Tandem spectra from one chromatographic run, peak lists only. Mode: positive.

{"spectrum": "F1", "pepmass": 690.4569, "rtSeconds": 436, "ions": [[85.1062, 2], [89.0641, 6], [102.0721, 1], [121.0707, 2], [124.0853, 1], [131.0782, 1], [133.0921, 11], [144.0851, 4], [147.0868, 2], [155.1075, 2], [165.0999, 3], [166.0987, 3], [177.1222, 6], [188.1133, 2], [209.1279, 2], [210.1275, 2], [261.2351, 6], [305.2643, 4], [337.1223, 4], [375.2645, 1], [407.2247, 3], [451.2564, 2], [495.2852, 2], [687.4435, 7], [687.9475, 6], [688.4415, 3], [688.9411, 1], [690.4533, 100]]}

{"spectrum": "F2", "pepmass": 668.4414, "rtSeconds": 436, "ions": [[89.0645, 5], [121.0709, 3], [124.0873, 3], [133.0923, 12], [144.0843, 3], [147.0880, 3], [165.1007, 3], [166.0986, 3], [177.1199, 4], [261.2343, 5], [305.2627, 4], [407.2248, 2], [451.2525, 3], [664.5043, 14], [665.4303, 9], [665.5059, 48], [665.9294, 6], [666.4475, 3], [666.5107, 10], [668.4400, 100]]}

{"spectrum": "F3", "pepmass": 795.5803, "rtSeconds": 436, "ions": [[133.0917, 1], [177.1209, 1], [792.5039, 1], [792.6397, 1], [793.0099, 1], [793.5148, 1], [795.5803, 100]]}

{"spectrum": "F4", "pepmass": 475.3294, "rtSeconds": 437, "ions": [[89.0640, 10], [133.0916, 10], [154.0942, 4], [177.1200, 4], [251.0940, 4], [472.3226, 32], [472.8220, 19], [473.3142, 9], [473.3659, 100], [475.3293, 99]]}

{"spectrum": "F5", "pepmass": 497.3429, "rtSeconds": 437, "ions": [[80.0570, 2], [85.1045, 1], [87.0489, 1], [89.0629, 6], [102.0720, 2], [121.0674, 2], [133.0919, 7], [177.1193, 6], [181.0451, 1], [227.1359, 2], [277.1164, 1], [333.2088, 2], [340.2360, 2], [375.2120, 2], [377.2371, 1], [415.2074, 2], [433.2055, 1], [435.2090, 2], [481.2850, 2], [494.2700, 3], [494.3342, 14], [494.7810, 1], [494.8347, 12], [495.3461, 5], [497.3423, 100]]}

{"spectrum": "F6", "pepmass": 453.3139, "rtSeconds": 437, "ions": [[71.0889, 6], [85.1074, 4], [87.0506, 3], [89.0630, 10], [119.0899, 4], [133.0918, 8], [151.0818, 8], [155.1104, 3], [177.1239, 4], [179.0764, 3], [205.0582, 8], [207.0642, 5], [223.0692, 7], [233.0801, 5], [251.0641, 7], [251.0914, 12], [269.0764, 4], [274.1972, 3], [277.1064, 4], [296.2078, 5], [333.2038, 4], [428.2988, 4], [428.7944, 3], [450.3065, 41], [450.8055, 38], [451.3051, 14], [451.8057, 3], [453.3116, 100]]}

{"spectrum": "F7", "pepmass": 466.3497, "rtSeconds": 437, "ions": [[84.0861, 5], [89.0650, 10], [133.0921, 10], [155.0169, 5], [177.1211, 5], [294.3289, 100], [295.3311, 22], [307.2776, 12], [312.3398, 21], [324.3028, 5], [364.3366, 26], [365.3421, 9], [392.3092, 7], [448.3389, 6], [463.3227, 33], [464.3278, 14], [464.4314, 15], [466.3487, 15]]}

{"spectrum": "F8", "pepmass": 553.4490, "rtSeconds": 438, "ions": [[71.0877, 10], [85.1050, 15], [87.0483, 8], [89.0636, 64], [97.1063, 6], [104.1135, 8], [111.1221, 6], [113.1346, 6], [121.0685, 5], [133.0899, 83], [134.0927, 7], [144.0821, 5], [149.0657, 6], [177.1182, 41], [184.0783, 44], [185.0876, 5], [261.2290, 10], [283.1870, 5], [289.1739, 5], [333.1993, 6], [367.3372, 8], [371.2377, 7], [377.2238, 6], [384.2531, 6], [509.4154, 6], [550.3900, 11], [551.3723, 100], [551.8450, 9]]}

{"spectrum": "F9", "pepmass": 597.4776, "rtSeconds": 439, "ions": [[71.0900, 8], [85.1043, 15], [89.0630, 53], [97.1053, 5], [99.1205, 5], [117.0956, 5], [121.0703, 9], [133.0898, 100], [134.0949, 9], [144.0832, 5], [147.0850, 6], [149.0639, 19], [163.0818, 11], [177.1189, 58], [178.1252, 5], [221.1455, 11], [233.0868, 20], [261.2300, 7], [263.0060, 6], [305.2567, 5], [341.3157, 5], [381.1072, 26], [415.2657, 5], [451.2491, 6], [479.1856, 11], [495.2707, 6], [595.3961, 49], [595.8828, 10]]}

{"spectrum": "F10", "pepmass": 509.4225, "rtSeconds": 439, "ions": [[71.0886, 8], [85.1046, 22], [86.1016, 8], [89.0628, 71], [109.1059, 8], [121.0695, 4], [121.1046, 5], [125.1006, 9], [133.0903, 75], [134.0930, 5], [144.0835, 6], [166.0982, 5], [177.1182, 23], [180.9937, 5], [184.0805, 12], [205.1279, 4], [221.1435, 6], [283.1813, 8], [289.1698, 7], [327.2159, 4], [333.2001, 8], [341.3242, 5], [377.2257, 4], [415.1903, 5], [507.3476, 100], [507.8219, 6]]}

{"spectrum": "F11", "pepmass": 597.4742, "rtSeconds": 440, "ions": [[73.0660, 4], [85.1037, 17], [87.0479, 7], [89.0623, 60], [97.1036, 4], [99.1189, 5], [107.0751, 4], [111.1195, 4], [113.1359, 12], [117.0939, 9], [127.1520, 8], [131.0738, 7], [133.0893, 100], [134.0945, 7], [149.0633, 4], [163.0798, 5], [177.1164, 50], [178.1253, 5], [188.1096, 5], [221.1437, 8], [227.2431, 4], [371.2394, 5], [381.1108, 6], [415.2648, 5], [451.2440, 4], [595.2789, 6], [595.3917, 28]]}

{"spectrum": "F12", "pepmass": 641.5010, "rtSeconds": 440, "ions": [[71.0877, 6], [85.1034, 17], [87.0459, 4], [89.0623, 46], [99.1204, 5], [113.1355, 6], [117.0952, 6], [127.1516, 7], [131.0727, 6], [133.0895, 100], [134.0941, 5], [177.1176, 44], [178.1247, 5], [221.1463, 6], [227.2441, 5], [415.2686, 5], [638.4058, 9], [639.4155, 23], [639.9019, 7]]}

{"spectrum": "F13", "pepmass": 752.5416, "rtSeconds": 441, "ions": [[749.4708, 1], [752.5432, 100]]}

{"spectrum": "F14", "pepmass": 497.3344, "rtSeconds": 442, "ions": [[71.0888, 2], [85.1048, 1], [89.0620, 12], [103.0402, 2], [133.0886, 11], [166.0925, 2], [177.1163, 4], [240.1182, 1], [251.0807, 2], [289.1721, 3], [333.2021, 1], [340.2292, 2], [375.2099, 2], [377.2286, 2], [443.3445, 2], [472.3071, 1], [494.3226, 16], [494.8266, 14], [495.3290, 6], [497.3338, 100]]}

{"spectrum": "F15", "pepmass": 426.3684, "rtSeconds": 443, "ions": [[85.0307, 93], [86.0331, 5], [95.0892, 4], [109.1034, 6], [144.1044, 20], [149.1363, 6], [207.0599, 4], [233.0714, 4], [251.0881, 5], [277.1017, 6], [309.2828, 5], [355.2226, 5], [367.2895, 9], [406.2638, 4], [426.3677, 100]]}

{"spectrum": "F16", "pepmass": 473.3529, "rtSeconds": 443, "ions": [[85.1021, 1], [87.0475, 1], [89.0629, 4], [95.0875, 1], [99.0818, 1], [105.0339, 1], [117.0937, 3], [133.0894, 3], [149.0646, 2], [175.1299, 1], [177.1163, 2], [196.0892, 1], [251.0847, 1], [277.1017, 1], [289.1685, 1], [318.2134, 1], [333.1909, 1], [450.2986, 1], [451.2996, 1], [457.3015, 1], [471.2954, 1], [471.3376, 3], [473.3559, 100]]}

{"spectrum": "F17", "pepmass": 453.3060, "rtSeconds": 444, "ions": [[80.0577, 2], [85.1045, 4], [89.0621, 12], [103.0434, 4], [133.0895, 11], [177.1170, 6], [205.0529, 2], [207.0601, 3], [223.0629, 3], [233.0730, 4], [251.0890, 3], [277.1002, 2], [323.1575, 3], [333.1982, 2], [386.3334, 2], [389.2628, 2], [399.3163, 3], [415.2867, 2], [428.2817, 6], [428.7891, 2], [450.2953, 38], [450.7956, 25], [451.2996, 7], [451.8027, 3], [453.3032, 100]]}

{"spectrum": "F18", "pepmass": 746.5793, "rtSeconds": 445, "ions": [[85.1039, 14], [87.0470, 5], [89.0622, 50], [99.1184, 4], [113.1346, 5], [117.0931, 10], [127.1511, 8], [131.0724, 5], [133.0883, 100], [134.0923, 10], [141.1682, 5], [161.1216, 5], [175.1008, 6], [177.1158, 61], [178.1190, 6], [183.2143, 17], [221.1424, 14], [227.2416, 8], [265.1696, 9], [271.2687, 12], [315.2961, 10], [547.3427, 7], [729.5508, 24], [730.5552, 11], [743.4665, 5], [746.5799, 51]]}

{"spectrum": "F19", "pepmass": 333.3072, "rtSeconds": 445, "ions": [[71.0882, 6], [85.1035, 5], [89.0640, 4], [91.0568, 40], [105.0363, 28], [149.0632, 100], [150.0647, 15], [151.0963, 4], [215.0278, 5], [240.2721, 54], [241.2778, 11]]}

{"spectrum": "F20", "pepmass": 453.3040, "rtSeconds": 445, "ions": [[85.1030, 3], [89.0639, 12], [95.0904, 4], [133.0914, 9], [169.0512, 5], [177.0503, 4], [177.1177, 7], [201.1647, 3], [207.0569, 6], [221.1431, 3], [251.0842, 8], [277.1003, 4], [321.1317, 3], [355.2239, 5], [386.3247, 4], [389.2590, 4], [399.3132, 6], [417.4071, 5], [428.2790, 7], [450.2955, 54], [450.7960, 37], [451.2979, 11], [451.7999, 5], [453.3033, 100]]}

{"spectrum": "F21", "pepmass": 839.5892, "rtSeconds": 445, "ions": [[89.0622, 1], [133.0891, 1], [501.2701, 6], [502.2712, 1], [836.6386, 1], [839.5891, 100]]}

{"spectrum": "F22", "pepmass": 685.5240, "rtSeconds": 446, "ions": [[71.0875, 5], [85.1038, 17], [87.0458, 7], [89.0622, 53], [99.1198, 4], [113.1347, 7], [117.0942, 9], [127.1505, 7], [131.0737, 6], [133.0891, 100], [134.0924, 10], [177.1160, 43], [183.2163, 13], [221.1411, 5], [227.2411, 7], [271.2661, 7], [315.2963, 6], [503.3174, 6], [682.4444, 5], [683.4258, 11], [683.9249, 7], [685.5236, 5]]}

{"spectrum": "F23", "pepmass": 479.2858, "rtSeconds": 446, "ions": [[133.0882, 6], [137.0023, 45], [191.0142, 16], [193.0640, 7], [200.9978, 10], [219.0091, 100], [220.0120, 8], [237.0203, 10], [275.0732, 6], [293.0842, 9], [349.1472, 6], [477.3268, 7]]}

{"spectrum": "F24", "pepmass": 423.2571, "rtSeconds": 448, "ions": [[134.9863, 9], [152.9972, 39], [162.9817, 32], [180.9925, 100], [181.9961, 4], [199.0033, 17], [237.0557, 5]]}

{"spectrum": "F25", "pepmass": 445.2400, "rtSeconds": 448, "ions": [[179.0708, 13], [259.0381, 12], [315.1016, 15], [333.1133, 10], [389.1765, 22], [443.3418, 100], [445.2401, 53]]}

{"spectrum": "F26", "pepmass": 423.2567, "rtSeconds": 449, "ions": [[134.9859, 12], [152.9967, 47], [162.9812, 35], [180.9919, 100], [181.9952, 5], [199.0027, 16], [237.0552, 4]]}

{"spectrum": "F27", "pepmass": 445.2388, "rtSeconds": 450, "ions": [[177.0307, 6], [179.0702, 26], [259.0375, 21], [287.1054, 5], [315.1007, 27], [333.1119, 18], [343.1688, 7], [371.1636, 6], [389.1751, 38], [390.1786, 6], [443.3403, 100], [445.2387, 85]]}

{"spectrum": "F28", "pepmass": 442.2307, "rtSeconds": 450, "ions": [[152.9970, 6], [159.0204, 6], [162.9811, 8], [177.0315, 15], [179.0702, 62], [180.9919, 28], [197.0811, 5], [199.0025, 6], [217.9770, 8], [231.0428, 8], [246.0091, 5], [259.0374, 51], [274.0397, 5], [277.0483, 8], [287.1064, 14], [289.1197, 4], [315.1005, 69], [316.1030, 4], [333.1118, 44], [343.1692, 17], [345.1846, 8], [371.1656, 16], [389.1751, 100], [390.1771, 9]]}

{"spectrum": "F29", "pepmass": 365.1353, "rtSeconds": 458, "ions": [[105.0714, 5], [365.1351, 100]]}

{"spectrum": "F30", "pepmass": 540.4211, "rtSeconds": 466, "ions": [[102.0905, 9], [123.1155, 17], [283.2590, 30], [284.2619, 6], [340.3169, 100], [341.3214, 24], [366.3320, 5], [540.4189, 28]]}

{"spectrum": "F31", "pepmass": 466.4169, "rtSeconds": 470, "ions": [[102.0890, 12], [188.0651, 14], [309.2723, 48], [310.2774, 16], [326.2984, 23], [327.3064, 5], [366.3304, 100], [367.3339, 24], [466.4168, 64]]}

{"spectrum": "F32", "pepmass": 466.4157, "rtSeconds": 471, "ions": [[85.0654, 6], [95.0835, 4], [102.0904, 17], [123.1140, 5], [146.0565, 8], [159.0878, 22], [188.0658, 47], [189.0703, 4], [205.0934, 4], [309.2715, 54], [310.2729, 7], [326.3004, 17], [366.3289, 100], [367.3311, 23], [466.4151, 50]]}

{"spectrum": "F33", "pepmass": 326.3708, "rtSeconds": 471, "ions": [[184.2039, 2], [186.1844, 1], [186.2175, 20], [187.2203, 2], [251.0723, 1], [326.3722, 100]]}

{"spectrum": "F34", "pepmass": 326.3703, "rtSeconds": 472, "ions": [[85.1013, 1], [184.2006, 3], [186.2167, 23], [187.2222, 3], [326.3710, 100]]}

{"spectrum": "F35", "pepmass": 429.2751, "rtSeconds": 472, "ions": [[71.0512, 5], [83.0836, 6], [105.0312, 9], [107.0806, 7], [109.0258, 5], [125.0923, 43], [135.0773, 5], [151.0715, 64], [152.0748, 13], [153.0862, 9], [161.0568, 7], [165.0512, 6], [179.0657, 73], [180.0672, 13], [195.0603, 5], [197.0758, 65], [198.0768, 9], [207.0587, 12], [215.0876, 6], [225.0706, 100], [225.1535, 5], [226.0770, 8], [227.0785, 6], [243.0807, 5], [427.2912, 36], [427.3294, 30]]}

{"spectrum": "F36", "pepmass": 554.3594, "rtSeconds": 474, "ions": [[89.0556, 1], [117.0895, 3], [133.0823, 1], [175.1306, 1], [203.1036, 1], [307.2567, 2], [389.2396, 1], [505.3179, 1], [551.3491, 4], [551.8541, 2], [552.3040, 1], [552.3616, 1], [554.3576, 100]]}

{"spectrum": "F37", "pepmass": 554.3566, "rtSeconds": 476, "ions": [[117.0887, 2], [133.0826, 3], [175.1284, 1], [283.2542, 2], [307.2534, 1], [331.1993, 1], [389.2384, 1], [447.2858, 1], [505.3239, 1], [551.3478, 6], [551.8505, 3], [552.3552, 2], [554.3577, 100]]}

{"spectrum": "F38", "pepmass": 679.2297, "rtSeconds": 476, "ions": [[309.2714, 6], [337.0957, 49], [338.0987, 10], [365.1256, 100], [366.1292, 21], [367.1850, 8], [677.4621, 42]]}

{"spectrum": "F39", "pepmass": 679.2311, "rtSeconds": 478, "ions": [[337.0942, 53], [338.0978, 12], [350.2494, 7], [353.2574, 6], [365.1246, 100], [366.1286, 23], [367.1306, 5], [367.1851, 5], [677.4604, 28]]}

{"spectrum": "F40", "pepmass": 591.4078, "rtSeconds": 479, "ions": [[411.3495, 100], [412.3524, 30], [413.3566, 5], [589.4092, 13]]}

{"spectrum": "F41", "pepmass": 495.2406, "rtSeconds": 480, "ions": [[81.0672, 5], [89.0569, 5], [117.0658, 5], [133.0803, 5], [284.1701, 5], [322.3367, 18], [323.3425, 6], [327.0593, 15], [340.3491, 6], [383.1205, 35], [439.1805, 60], [440.1872, 13], [493.3120, 25], [495.2407, 100]]}

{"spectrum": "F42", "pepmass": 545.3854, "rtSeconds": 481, "ions": [[115.0713, 2], [117.0896, 2], [149.0544, 2], [337.0943, 6], [369.2239, 2], [371.2311, 2], [447.2793, 2], [505.3068, 2], [506.3138, 2], [543.3621, 2], [545.3867, 100]]}

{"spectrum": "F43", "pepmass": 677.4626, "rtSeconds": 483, "ions": [[337.0948, 49], [338.0979, 6], [365.1248, 100], [366.1300, 17], [677.4611, 45]]}

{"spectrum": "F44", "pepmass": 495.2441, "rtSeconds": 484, "ions": [[101.0556, 5], [383.1225, 9], [439.1849, 36], [440.1859, 10], [441.1937, 6], [492.3225, 4], [493.3166, 80], [495.2455, 100]]}

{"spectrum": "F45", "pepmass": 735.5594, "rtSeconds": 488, "ions": [[376.2660, 19], [376.7687, 8], [379.2739, 100], [380.2769, 23]]}

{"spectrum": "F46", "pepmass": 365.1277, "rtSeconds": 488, "ions": [[105.0330, 6], [163.0743, 4], [243.0959, 8], [283.2553, 5], [337.1994, 22], [338.1987, 6], [365.1291, 100]]}

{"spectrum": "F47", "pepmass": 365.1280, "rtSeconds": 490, "ions": [[105.0309, 4], [145.0845, 3], [163.0686, 3], [243.0902, 5], [337.1980, 15], [338.1989, 4], [365.1276, 100]]}

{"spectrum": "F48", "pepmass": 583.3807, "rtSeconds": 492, "ions": [[87.0457, 1], [89.0559, 1], [117.0874, 3], [133.0851, 1], [175.1267, 2], [180.9856, 1], [198.9950, 1], [234.9928, 1], [244.9783, 2], [262.9925, 3], [263.9919, 1], [309.2708, 6], [310.2694, 2], [323.0678, 2], [389.2388, 2], [505.3202, 2], [580.3398, 21], [580.8382, 10], [581.3399, 8], [581.8452, 2], [583.3805, 100]]}

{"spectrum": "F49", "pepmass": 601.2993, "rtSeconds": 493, "ions": [[177.0243, 3], [179.0639, 11], [197.0747, 1], [215.0385, 1], [259.0283, 14], [309.2728, 3], [315.0901, 36], [316.0944, 5], [427.1780, 2], [443.1709, 3], [445.1866, 2], [471.1653, 9], [472.1667, 2], [499.2326, 9], [500.2370, 3], [501.2478, 5], [527.2274, 15], [528.2323, 4], [545.2372, 15], [546.2405, 4], [601.2988, 100]]}

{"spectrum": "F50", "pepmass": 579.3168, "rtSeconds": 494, "ions": [[152.9915, 7], [162.9751, 7], [180.9857, 47], [198.9956, 8], [216.9846, 8], [218.9996, 9], [234.9947, 32], [237.0470, 9], [244.9786, 20], [262.9894, 100], [263.9930, 9], [319.0516, 15], [375.1115, 5], [393.1236, 6], [449.1842, 8]]}

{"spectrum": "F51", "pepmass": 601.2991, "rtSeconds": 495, "ions": [[177.0251, 3], [179.0642, 13], [259.0285, 18], [260.0311, 2], [309.2737, 2], [315.0905, 40], [316.0924, 5], [427.1779, 2], [443.1735, 4], [445.1848, 2], [471.1659, 10], [472.1708, 2], [499.2328, 12], [500.2364, 3], [501.2480, 4], [527.2272, 17], [528.2311, 5], [545.2373, 17], [546.2398, 4], [601.2990, 100]]}

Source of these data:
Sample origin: Homo sapiens
Acquired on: maXis
Preparation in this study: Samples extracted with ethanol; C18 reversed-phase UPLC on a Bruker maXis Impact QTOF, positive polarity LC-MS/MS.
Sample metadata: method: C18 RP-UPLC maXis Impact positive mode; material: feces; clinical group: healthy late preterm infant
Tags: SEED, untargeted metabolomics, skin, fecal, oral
